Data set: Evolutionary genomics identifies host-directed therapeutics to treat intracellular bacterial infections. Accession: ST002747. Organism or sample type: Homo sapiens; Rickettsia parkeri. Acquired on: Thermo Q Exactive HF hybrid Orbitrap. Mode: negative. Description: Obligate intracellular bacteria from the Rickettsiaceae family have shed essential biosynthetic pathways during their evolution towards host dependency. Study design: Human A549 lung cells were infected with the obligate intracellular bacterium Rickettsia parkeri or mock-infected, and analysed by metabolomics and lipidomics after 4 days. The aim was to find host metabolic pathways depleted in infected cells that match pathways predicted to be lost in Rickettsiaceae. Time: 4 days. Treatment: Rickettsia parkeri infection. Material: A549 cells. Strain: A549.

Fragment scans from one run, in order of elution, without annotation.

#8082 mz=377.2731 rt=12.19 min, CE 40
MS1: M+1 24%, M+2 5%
peakList = [(50.809, 100), (62.248, 78), (371.089, 84)]

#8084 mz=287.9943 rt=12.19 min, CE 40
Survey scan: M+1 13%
peakList = [(59.013, 100), (158.938, 5), (203.973, 6), (227.973, 6)]

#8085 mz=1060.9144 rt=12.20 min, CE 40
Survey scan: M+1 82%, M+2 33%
peakList = [(107.118, 12), (204.154, 13), (301.782, 17), (365.077, 10), (726.005, 13), (998.791, 16), (1014.828, 100)]

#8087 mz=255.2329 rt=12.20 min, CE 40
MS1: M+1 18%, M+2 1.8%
peakList = [(255.154, 1), (255.233, 100), (255.296, 1)]

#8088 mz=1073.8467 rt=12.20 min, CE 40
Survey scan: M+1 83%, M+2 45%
peakList = [(301.804, 7), (759.528, 8), (941.789, 6), (997.793, 18), (1013.825, 100), (1015.796, 4)]

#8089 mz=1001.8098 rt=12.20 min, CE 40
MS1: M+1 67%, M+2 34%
peakList = [(301.786, 4), (941.785, 100)]

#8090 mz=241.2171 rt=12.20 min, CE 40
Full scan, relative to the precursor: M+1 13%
peakList = [(59.013, 9), (61.987, 6), (156.962, 5), (199.010, 5), (225.027, 5), (241.217, 100)]

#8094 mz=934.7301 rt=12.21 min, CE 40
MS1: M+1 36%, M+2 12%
peakList = [(113.988, 15), (193.943, 16), (214.211, 14), (264.311, 16), (271.241, 15), (301.796, 100), (741.602, 15), (742.615, 96), (783.629, 15), (874.705, 39)]

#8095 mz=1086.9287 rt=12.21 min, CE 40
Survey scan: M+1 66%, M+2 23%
peakList = [(89.042, 61), (297.070, 71), (301.783, 100), (429.462, 69), (461.419, 71)]

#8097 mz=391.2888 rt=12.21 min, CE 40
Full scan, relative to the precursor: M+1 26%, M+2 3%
peakList = [(59.013, 100)]

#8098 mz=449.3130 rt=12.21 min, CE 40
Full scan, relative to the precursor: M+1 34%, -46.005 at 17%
peakList = [(62.275, 68), (85.577, 75), (99.549, 72), (163.729, 80), (294.969, 100), (301.776, 99), (306.016, 81)]

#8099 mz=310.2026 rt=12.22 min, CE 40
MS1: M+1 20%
peakList = [(61.987, 4), (96.959, 18), (98.024, 100), (142.025, 4), (205.757, 5), (248.203, 5), (266.213, 19), (292.192, 5), (301.782, 5)]

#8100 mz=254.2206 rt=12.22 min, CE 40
peakList = [(53.912, 5), (78.907, 4), (92.996, 4), (146.889, 5), (254.221, 100)]

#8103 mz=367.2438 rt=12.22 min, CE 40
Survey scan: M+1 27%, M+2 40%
peakList = [(59.082, 16), (61.987, 36), (299.709, 14), (301.796, 100)]

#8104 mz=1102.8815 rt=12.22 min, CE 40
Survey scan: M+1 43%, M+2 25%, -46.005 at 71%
peakList = [(101.884, 5), (112.069, 6), (124.157, 5), (301.797, 12), (321.304, 5), (498.838, 5), (866.333, 6), (895.858, 6), (1056.875, 100)]

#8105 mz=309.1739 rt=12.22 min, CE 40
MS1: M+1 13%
peakList = [(79.956, 8), (95.951, 4), (96.959, 66), (122.974, 3), (209.156, 3), (219.176, 3), (301.775, 3), (309.175, 100)]

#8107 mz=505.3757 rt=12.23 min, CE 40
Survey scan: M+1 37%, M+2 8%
peakList = [(59.013, 100), (445.352, 7)]

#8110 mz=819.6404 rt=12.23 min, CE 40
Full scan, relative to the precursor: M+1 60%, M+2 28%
peakList = [(76.086, 18), (88.116, 17), (301.793, 27), (344.798, 16), (627.523, 100), (759.619, 72)]

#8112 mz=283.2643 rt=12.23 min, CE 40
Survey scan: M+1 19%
peakList = [(283.264, 100)]

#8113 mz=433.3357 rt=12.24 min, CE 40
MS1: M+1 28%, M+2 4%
peakList = [(59.013, 100)]

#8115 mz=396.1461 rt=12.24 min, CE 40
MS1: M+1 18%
peakList = [(61.987, 15), (183.011, 27), (311.168, 100), (396.146, 15)]

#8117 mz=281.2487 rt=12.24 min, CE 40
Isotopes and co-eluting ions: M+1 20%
peakList = [(70.310, 1), (281.249, 100)]

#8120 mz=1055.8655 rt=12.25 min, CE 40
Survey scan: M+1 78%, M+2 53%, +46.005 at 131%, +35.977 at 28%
peakList = [(135.078, 2), (163.851, 2), (163.885, 2), (232.284, 2), (301.802, 2), (674.213, 2), (679.526, 2), (801.581, 2), (1025.829, 10), (1055.871, 100)]

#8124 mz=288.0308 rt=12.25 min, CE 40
peakList = [(59.013, 100), (158.938, 4), (203.972, 6), (227.973, 8)]

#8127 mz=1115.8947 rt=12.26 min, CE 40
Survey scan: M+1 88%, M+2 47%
peakList = [(1025.828, 6), (1055.872, 100)]

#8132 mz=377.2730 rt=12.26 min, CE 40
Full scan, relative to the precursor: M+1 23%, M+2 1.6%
peakList = [(66.684, 78), (67.186, 85), (79.956, 100), (94.042, 85), (99.585, 83), (104.680, 79)]

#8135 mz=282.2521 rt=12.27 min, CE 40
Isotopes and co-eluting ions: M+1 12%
peakList = [(52.620, 2), (106.587, 1), (115.314, 1), (131.183, 2), (282.252, 100)]

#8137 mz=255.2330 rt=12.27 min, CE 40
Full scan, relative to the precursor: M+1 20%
peakList = [(255.233, 100), (255.298, 1)]

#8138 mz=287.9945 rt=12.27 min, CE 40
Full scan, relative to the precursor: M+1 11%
peakList = [(59.013, 100), (158.938, 4), (203.973, 5), (227.972, 6)]

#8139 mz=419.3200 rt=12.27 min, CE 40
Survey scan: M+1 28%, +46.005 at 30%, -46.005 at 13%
peakList = [(59.013, 76), (79.887, 16), (115.981, 20), (301.778, 100), (301.819, 39)]
